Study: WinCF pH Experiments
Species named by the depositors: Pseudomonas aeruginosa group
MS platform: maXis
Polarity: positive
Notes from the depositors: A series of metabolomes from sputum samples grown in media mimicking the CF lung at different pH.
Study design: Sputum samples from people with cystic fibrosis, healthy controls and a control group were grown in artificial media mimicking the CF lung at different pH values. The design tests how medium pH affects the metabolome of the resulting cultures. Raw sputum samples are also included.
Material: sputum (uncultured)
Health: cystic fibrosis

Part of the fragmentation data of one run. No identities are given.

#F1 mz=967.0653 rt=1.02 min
MZ:923.0132 h:22, MZ:922.0129 h:100, MZ:846.4872 h:8, MZ:834.4487 h:8, MZ:750.7513 h:8, MZ:726.2543 h:12, MZ:709.3243 h:7, MZ:667.1205 h:7, MZ:567.9082 h:11, MZ:226.0316 h:9

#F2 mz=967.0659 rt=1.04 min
MZ:927.3081 h:9, MZ:923.2048 h:9, MZ:923.0093 h:28, MZ:922.0082 h:100, MZ:921.0596 h:9, MZ:778.2091 h:8, MZ:737.1751 h:8, MZ:699.7637 h:9, MZ:405.0215 h:9, MZ:112.8958 h:8

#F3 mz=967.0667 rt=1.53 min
MZ:924.0353 h:17, MZ:923.0061 h:33, MZ:922.1666 h:11, MZ:922.0123 h:100, MZ:896.9904 h:11, MZ:814.1595 h:10, MZ:650.7458 h:11, MZ:597.0891 h:10, MZ:433.0948 h:10, MZ:412.2540 h:10

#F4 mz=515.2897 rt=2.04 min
MZ:240.1604 h:69, MZ:223.1516 h:25, MZ:222.1769 h:23, MZ:222.1492 h:85, MZ:166.0872 h:100, MZ:151.1553 h:15, MZ:149.0795 h:15, MZ:148.0768 h:70, MZ:140.9706 h:15, MZ:135.0002 h:15

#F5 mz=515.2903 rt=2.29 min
MZ:277.0088 h:14, MZ:242.1691 h:12, MZ:240.1609 h:100, MZ:223.1508 h:15, MZ:222.1498 h:92, MZ:166.0869 h:49, MZ:149.0794 h:19, MZ:148.0766 h:57, MZ:131.0500 h:13, MZ:130.0688 h:14

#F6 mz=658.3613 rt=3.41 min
MZ:658.3627 h:49, MZ:544.2846 h:28, MZ:435.2535 h:36, MZ:433.2085 h:32, MZ:394.2220 h:26, MZ:387.2365 h:33, MZ:372.7279 h:28, MZ:339.2083 h:28, MZ:279.1333 h:100, MZ:243.1330 h:31

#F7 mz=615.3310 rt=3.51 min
MZ:613.3958 h:29, MZ:430.2258 h:36, MZ:428.2886 h:25, MZ:427.2963 h:32, MZ:326.2499 h:20, MZ:313.1811 h:21, MZ:234.1111 h:100, MZ:187.1122 h:31, MZ:185.1582 h:22, MZ:147.0793 h:30

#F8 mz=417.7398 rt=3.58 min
MZ:279.0991 h:23, MZ:201.1239 h:100, MZ:188.0734 h:58, MZ:183.1530 h:24, MZ:173.1260 h:22, MZ:159.0864 h:25, MZ:156.1025 h:23, MZ:155.0933 h:24, MZ:129.1033 h:34, MZ:86.0946 h:23

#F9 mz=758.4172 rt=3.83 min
MZ:755.4383 h:10, MZ:666.8672 h:8, MZ:665.3724 h:15, MZ:615.8350 h:10, MZ:614.8513 h:8, MZ:500.2987 h:8, MZ:401.2438 h:20, MZ:288.1552 h:33, MZ:188.1112 h:13, MZ:187.1099 h:100

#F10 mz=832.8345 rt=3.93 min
MZ:828.8737 h:12, MZ:780.4333 h:12, MZ:699.2510 h:13, MZ:673.3620 h:13, MZ:639.2017 h:13, MZ:588.5947 h:12, MZ:355.1895 h:12, MZ:230.1542 h:13, MZ:229.1554 h:100, MZ:87.1018 h:12

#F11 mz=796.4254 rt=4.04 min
MZ:796.4301 h:18, MZ:665.3560 h:20, MZ:585.3002 h:14, MZ:504.2780 h:20, MZ:474.2568 h:24, MZ:323.1640 h:20, MZ:264.1461 h:22, MZ:263.1393 h:51, MZ:252.1003 h:13, MZ:229.1554 h:100

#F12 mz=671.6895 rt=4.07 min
MZ:370.7383 h:16, MZ:323.1660 h:17, MZ:264.1450 h:45, MZ:263.1384 h:100, MZ:228.1250 h:16, MZ:226.1284 h:17, MZ:212.1410 h:18, MZ:136.0855 h:17, MZ:120.0831 h:23, MZ:91.0584 h:17

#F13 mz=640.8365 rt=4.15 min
MZ:585.3029 h:34, MZ:572.3210 h:14, MZ:378.1232 h:11, MZ:354.1597 h:14, MZ:264.1436 h:19, MZ:263.1385 h:100, MZ:212.1328 h:13, MZ:209.0931 h:11, MZ:141.1073 h:14, MZ:136.0802 h:12

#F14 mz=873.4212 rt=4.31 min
MZ:757.3416 h:10, MZ:756.3375 h:22, MZ:644.2605 h:20, MZ:643.2559 h:65, MZ:573.2205 h:32, MZ:572.2199 h:100, MZ:501.1835 h:56, MZ:473.1870 h:11, MZ:388.0977 h:33, MZ:231.0592 h:14

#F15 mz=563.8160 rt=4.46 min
MZ:504.2601 h:76, MZ:439.2833 h:64, MZ:425.2398 h:81, MZ:397.2440 h:68, MZ:380.2446 h:63, MZ:312.1550 h:88, MZ:302.1721 h:100, MZ:263.1388 h:90, MZ:237.1467 h:90, MZ:197.1304 h:69

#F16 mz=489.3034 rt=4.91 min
MZ:489.3007 h:100, MZ:416.0318 h:15, MZ:276.9124 h:16, MZ:275.1555 h:17, MZ:242.2315 h:15, MZ:233.2085 h:14, MZ:212.0352 h:17, MZ:198.9013 h:15, MZ:192.0673 h:20, MZ:140.0420 h:18

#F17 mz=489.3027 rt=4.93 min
MZ:489.3055 h:100, MZ:481.1062 h:19, MZ:430.3478 h:23, MZ:414.2675 h:30, MZ:413.2620 h:29, MZ:396.8453 h:20, MZ:297.1667 h:20, MZ:227.1593 h:22, MZ:129.1046 h:23, MZ:120.0799 h:22

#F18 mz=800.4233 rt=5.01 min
MZ:683.3519 h:19, MZ:682.3608 h:17, MZ:668.3718 h:25, MZ:661.0802 h:18, MZ:539.8174 h:14, MZ:508.2141 h:18, MZ:486.2216 h:22, MZ:373.1512 h:16, MZ:229.1548 h:100, MZ:120.0841 h:15

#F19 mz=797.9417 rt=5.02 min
MZ:682.3509 h:25, MZ:654.3574 h:27, MZ:537.2787 h:16, MZ:458.2426 h:28, MZ:438.2328 h:20, MZ:373.1550 h:25, MZ:308.1986 h:24, MZ:229.1561 h:100, MZ:177.1165 h:16, MZ:133.0876 h:17

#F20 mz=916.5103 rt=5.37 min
MZ:780.5668 h:85, MZ:681.1374 h:87, MZ:633.0538 h:90, MZ:631.6891 h:84, MZ:560.8148 h:89, MZ:436.9215 h:82, MZ:329.0598 h:86, MZ:307.2223 h:87, MZ:306.1470 h:100, MZ:188.1128 h:100

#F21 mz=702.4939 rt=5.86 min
MZ:429.1981 h:8, MZ:340.2887 h:7, MZ:289.2900 h:18, MZ:288.2910 h:100, MZ:279.2707 h:9, MZ:275.1456 h:7, MZ:184.0737 h:13, MZ:164.9492 h:7, MZ:122.1296 h:7, MZ:103.0455 h:9

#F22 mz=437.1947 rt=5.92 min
MZ:437.1916 h:100, MZ:342.1835 h:14, MZ:297.1427 h:11, MZ:284.1237 h:12, MZ:169.0464 h:12, MZ:155.0115 h:12, MZ:120.0799 h:12, MZ:116.0784 h:14, MZ:108.0920 h:13, MZ:100.0747 h:14

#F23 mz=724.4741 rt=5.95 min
MZ:697.6978 h:12, MZ:489.0875 h:13, MZ:438.2686 h:12, MZ:438.1951 h:38, MZ:437.2663 h:11, MZ:437.1931 h:100, MZ:411.2253 h:12, MZ:337.2829 h:14, MZ:279.2683 h:15, MZ:184.0724 h:18

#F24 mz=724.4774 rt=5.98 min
MZ:438.2004 h:15, MZ:437.2526 h:10, MZ:437.1953 h:100, MZ:288.2953 h:7, MZ:266.1628 h:7, MZ:231.1811 h:7, MZ:204.2098 h:8, MZ:195.1043 h:7, MZ:184.0724 h:12, MZ:123.1313 h:8

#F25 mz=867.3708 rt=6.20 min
MZ:729.4069 h:5, MZ:605.5460 h:8, MZ:456.1836 h:10, MZ:455.1680 h:12, MZ:454.1714 h:19, MZ:453.1692 h:100, MZ:437.1901 h:12, MZ:415.2258 h:5, MZ:186.0817 h:6, MZ:123.1203 h:7

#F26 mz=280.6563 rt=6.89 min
MZ:186.0517 h:13, MZ:177.1191 h:14, MZ:165.1664 h:13, MZ:150.0290 h:24, MZ:149.0244 h:100, MZ:135.1179 h:16, MZ:133.1087 h:14, MZ:125.0034 h:16, MZ:121.0285 h:15, MZ:109.0988 h:25

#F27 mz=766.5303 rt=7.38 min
MZ:707.4983 h:8, MZ:628.5291 h:10, MZ:627.5331 h:11, MZ:546.3638 h:5, MZ:395.2371 h:5, MZ:341.3073 h:5, MZ:330.2866 h:6, MZ:247.2004 h:8, MZ:184.0743 h:100, MZ:89.0588 h:5

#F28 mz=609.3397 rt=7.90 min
MZ:609.3412 h:100, MZ:413.2270 h:3, MZ:333.2506 h:3, MZ:321.2421 h:4, MZ:305.2463 h:3, MZ:263.1648 h:4, MZ:203.1912 h:2, MZ:191.1841 h:3, MZ:184.0750 h:3, MZ:145.8287 h:2

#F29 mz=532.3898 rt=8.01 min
MZ:532.3914 h:100, MZ:529.3408 h:16, MZ:419.3228 h:15, MZ:313.1880 h:14, MZ:283.1832 h:14, MZ:279.1600 h:14, MZ:259.2807 h:14, MZ:203.1346 h:17, MZ:137.1078 h:18, MZ:117.0906 h:14

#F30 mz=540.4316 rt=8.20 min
MZ:540.4272 h:41, MZ:402.2651 h:13, MZ:301.1368 h:14, MZ:270.2804 h:100, MZ:257.2711 h:15, MZ:223.1604 h:13, MZ:197.0827 h:16, MZ:177.1096 h:13, MZ:133.0876 h:13, MZ:115.0817 h:12

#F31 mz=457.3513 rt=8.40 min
MZ:457.3508 h:100, MZ:325.3105 h:24, MZ:283.3171 h:18, MZ:255.2126 h:13, MZ:210.9832 h:13, MZ:174.1495 h:15, MZ:156.1371 h:14, MZ:132.1012 h:21, MZ:125.1001 h:13, MZ:112.1177 h:13

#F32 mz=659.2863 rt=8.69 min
MZ:659.2853 h:100, MZ:582.2405 h:17, MZ:416.1856 h:18, MZ:394.0940 h:15, MZ:323.1826 h:15, MZ:319.2606 h:18, MZ:267.1199 h:48, MZ:138.0575 h:17, MZ:131.1190 h:21, MZ:119.0879 h:29

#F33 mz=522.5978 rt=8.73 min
MZ:522.5942 h:100, MZ:427.4454 h:6, MZ:282.3126 h:6, MZ:231.8812 h:6, MZ:201.0884 h:6, MZ:184.0749 h:6, MZ:152.1146 h:6, MZ:141.0742 h:6, MZ:126.0199 h:8, MZ:91.0697 h:7

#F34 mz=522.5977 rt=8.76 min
MZ:522.5988 h:100, MZ:365.3538 h:8, MZ:270.3150 h:8, MZ:253.1557 h:8, MZ:184.0746 h:9, MZ:155.1082 h:8, MZ:147.1111 h:8, MZ:139.1239 h:10, MZ:135.1133 h:8, MZ:123.1181 h:10

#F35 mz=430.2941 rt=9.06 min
MZ:430.2966 h:100, MZ:427.3399 h:27, MZ:324.3379 h:20, MZ:189.0981 h:17, MZ:175.1115 h:20, MZ:174.1527 h:18, MZ:169.0800 h:17, MZ:148.1229 h:18, MZ:147.0820 h:15, MZ:87.0127 h:16

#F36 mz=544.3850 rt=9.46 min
MZ:376.3938 h:62, MZ:225.0784 h:100, MZ:207.0690 h:46, MZ:185.0820 h:46, MZ:183.0655 h:30, MZ:180.0764 h:29, MZ:179.0733 h:55, MZ:161.0594 h:41, MZ:151.0776 h:44, MZ:133.0664 h:33

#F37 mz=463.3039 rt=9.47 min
MZ:463.3042 h:100, MZ:423.7427 h:38, MZ:369.3160 h:34, MZ:347.2917 h:39, MZ:214.2526 h:54, MZ:183.1431 h:35, MZ:141.0602 h:46, MZ:123.0850 h:34, MZ:121.0972 h:34, MZ:81.0764 h:34

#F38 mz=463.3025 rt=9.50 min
MZ:463.2976 h:100, MZ:461.3599 h:51, MZ:461.3330 h:43, MZ:417.3493 h:40, MZ:360.1778 h:35, MZ:307.3020 h:35, MZ:223.8339 h:40, MZ:166.0872 h:34, MZ:132.1009 h:34, MZ:125.0944 h:36

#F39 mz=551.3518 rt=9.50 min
MZ:551.3517 h:52, MZ:549.3400 h:100, MZ:491.3289 h:19, MZ:489.3163 h:30, MZ:439.2280 h:20, MZ:437.2145 h:21, MZ:379.2080 h:20, MZ:225.0764 h:88, MZ:207.0653 h:40, MZ:151.0744 h:19

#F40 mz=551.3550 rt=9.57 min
MZ:549.3455 h:54, MZ:489.3172 h:73, MZ:376.3966 h:51, MZ:298.3513 h:52, MZ:236.1249 h:57, MZ:234.1071 h:56, MZ:225.0789 h:100, MZ:207.0671 h:63, MZ:185.0817 h:59, MZ:158.0707 h:47

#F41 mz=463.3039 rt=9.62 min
MZ:463.3021 h:100, MZ:352.1819 h:24, MZ:351.1805 h:31, MZ:329.1966 h:25, MZ:277.1111 h:22, MZ:270.3135 h:31, MZ:233.1969 h:22, MZ:141.0562 h:55, MZ:122.1033 h:23, MZ:107.0879 h:27

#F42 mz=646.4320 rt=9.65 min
MZ:646.4240 h:100, MZ:644.4144 h:56, MZ:589.3668 h:19, MZ:586.4066 h:22, MZ:535.3076 h:22, MZ:281.1594 h:19, MZ:280.1572 h:19, MZ:234.1499 h:22, MZ:223.0967 h:45, MZ:203.9768 h:19

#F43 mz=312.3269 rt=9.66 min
MZ:312.3282 h:100, MZ:284.2957 h:15, MZ:254.1368 h:17, MZ:144.1425 h:12, MZ:135.0947 h:10, MZ:130.1219 h:11, MZ:129.0662 h:10, MZ:124.1147 h:11, MZ:116.1101 h:14, MZ:109.1029 h:12

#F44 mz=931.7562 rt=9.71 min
MZ:879.7438 h:29, MZ:878.7342 h:76, MZ:877.7292 h:65, MZ:615.4908 h:30, MZ:599.5019 h:50, MZ:598.4925 h:31, MZ:597.4869 h:100, MZ:477.3188 h:25, MZ:261.2223 h:26, MZ:245.2238 h:28

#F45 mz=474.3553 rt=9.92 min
MZ:474.3566 h:96, MZ:362.2204 h:26, MZ:362.1983 h:33, MZ:361.1954 h:100, MZ:306.1310 h:35, MZ:305.1273 h:83, MZ:249.0687 h:36, MZ:171.0630 h:23, MZ:153.0529 h:32, MZ:107.0508 h:33

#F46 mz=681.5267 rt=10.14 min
MZ:679.4381 h:69, MZ:678.4186 h:50, MZ:577.4516 h:42, MZ:253.0728 h:100, MZ:235.0655 h:38, MZ:209.0799 h:56, MZ:207.0650 h:33, MZ:184.0737 h:60, MZ:181.0511 h:93, MZ:163.0750 h:51

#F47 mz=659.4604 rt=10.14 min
MZ:659.4606 h:100, MZ:577.4580 h:27, MZ:547.3379 h:39, MZ:417.2688 h:26, MZ:335.2689 h:23, MZ:335.2087 h:27, MZ:334.1558 h:25, MZ:134.0891 h:20, MZ:118.0905 h:22, MZ:97.0688 h:20

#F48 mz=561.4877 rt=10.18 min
MZ:561.4811 h:100, MZ:559.5886 h:16, MZ:559.5530 h:13, MZ:559.4374 h:31, MZ:558.4557 h:16, MZ:515.4176 h:19, MZ:181.0532 h:17, MZ:124.0889 h:22, MZ:97.0983 h:13, MZ:85.0307 h:13

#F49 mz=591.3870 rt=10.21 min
MZ:591.3859 h:100, MZ:533.3831 h:17, MZ:531.3726 h:12, MZ:481.2691 h:19, MZ:479.2617 h:19, MZ:213.0752 h:37, MZ:211.0619 h:21, MZ:195.0663 h:15, MZ:169.0824 h:11, MZ:124.0858 h:13

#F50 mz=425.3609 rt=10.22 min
MZ:425.3605 h:100, MZ:410.4026 h:9, MZ:324.3282 h:10, MZ:215.1931 h:10, MZ:193.2010 h:10, MZ:186.1328 h:9, MZ:166.0948 h:10, MZ:111.0787 h:9, MZ:95.0892 h:10, MZ:83.0843 h:9

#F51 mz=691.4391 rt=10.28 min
MZ:691.4373 h:100, MZ:689.4827 h:13, MZ:688.4723 h:20, MZ:632.4485 h:17, MZ:631.4174 h:19, MZ:552.5293 h:12, MZ:551.5045 h:12, MZ:269.1029 h:17, MZ:251.0908 h:26, MZ:184.0716 h:28

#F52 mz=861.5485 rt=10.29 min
MZ:731.4184 h:29, MZ:637.2983 h:36, MZ:619.2872 h:53, MZ:581.2349 h:49, MZ:563.2238 h:54, MZ:528.3111 h:56, MZ:527.3003 h:93, MZ:472.2419 h:42, MZ:471.2365 h:100, MZ:415.1793 h:90

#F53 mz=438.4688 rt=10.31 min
MZ:438.4662 h:100, MZ:419.2076 h:9, MZ:270.2839 h:12, MZ:262.2684 h:10, MZ:242.2503 h:10, MZ:214.2204 h:18, MZ:200.2000 h:9, MZ:102.0974 h:9, MZ:101.0713 h:10, MZ:95.0872 h:9

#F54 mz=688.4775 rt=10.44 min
MZ:688.4756 h:100, MZ:686.4566 h:21, MZ:685.4337 h:33, MZ:628.4523 h:22, MZ:325.1685 h:37, MZ:308.1501 h:18, MZ:269.1024 h:62, MZ:251.0930 h:98, MZ:233.0840 h:20, MZ:184.0728 h:19

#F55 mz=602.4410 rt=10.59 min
MZ:602.4371 h:100, MZ:490.3153 h:48, MZ:433.2481 h:23, MZ:265.1499 h:16, MZ:225.0764 h:79, MZ:209.0805 h:18, MZ:207.0676 h:56, MZ:179.0729 h:18, MZ:151.0415 h:17, MZ:113.0666 h:19

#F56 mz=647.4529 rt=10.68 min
MZ:647.4529 h:100, MZ:483.4417 h:12, MZ:347.1723 h:13, MZ:334.1889 h:13, MZ:308.0902 h:13, MZ:282.2805 h:14, MZ:264.2699 h:52, MZ:252.2612 h:12, MZ:175.1510 h:22, MZ:129.1024 h:12

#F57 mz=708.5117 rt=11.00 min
MZ:706.5180 h:46, MZ:664.4598 h:46, MZ:663.4550 h:80, MZ:608.3972 h:55, MZ:607.3849 h:78, MZ:594.3900 h:21, MZ:551.3250 h:100, MZ:495.2608 h:36, MZ:184.0748 h:84, MZ:117.0668 h:18

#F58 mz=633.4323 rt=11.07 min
MZ:633.4299 h:100, MZ:523.3249 h:19, MZ:521.3051 h:18, MZ:514.9975 h:16, MZ:350.3054 h:14, MZ:315.1364 h:14, MZ:264.2762 h:30, MZ:253.1171 h:19, MZ:241.0713 h:19, MZ:110.0745 h:15

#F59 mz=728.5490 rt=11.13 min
MZ:685.4357 h:53, MZ:409.2235 h:23, MZ:353.1562 h:20, MZ:339.2898 h:20, MZ:337.2733 h:100, MZ:297.0987 h:46, MZ:280.0917 h:22, MZ:279.0855 h:93, MZ:251.1067 h:22, MZ:184.0752 h:41

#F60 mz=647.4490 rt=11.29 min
MZ:647.4496 h:100, MZ:645.4948 h:9, MZ:644.4720 h:9, MZ:535.3241 h:14, MZ:490.3605 h:10, MZ:322.1628 h:13, MZ:304.1557 h:10, MZ:286.1439 h:18, MZ:245.1177 h:14, MZ:229.0759 h:21
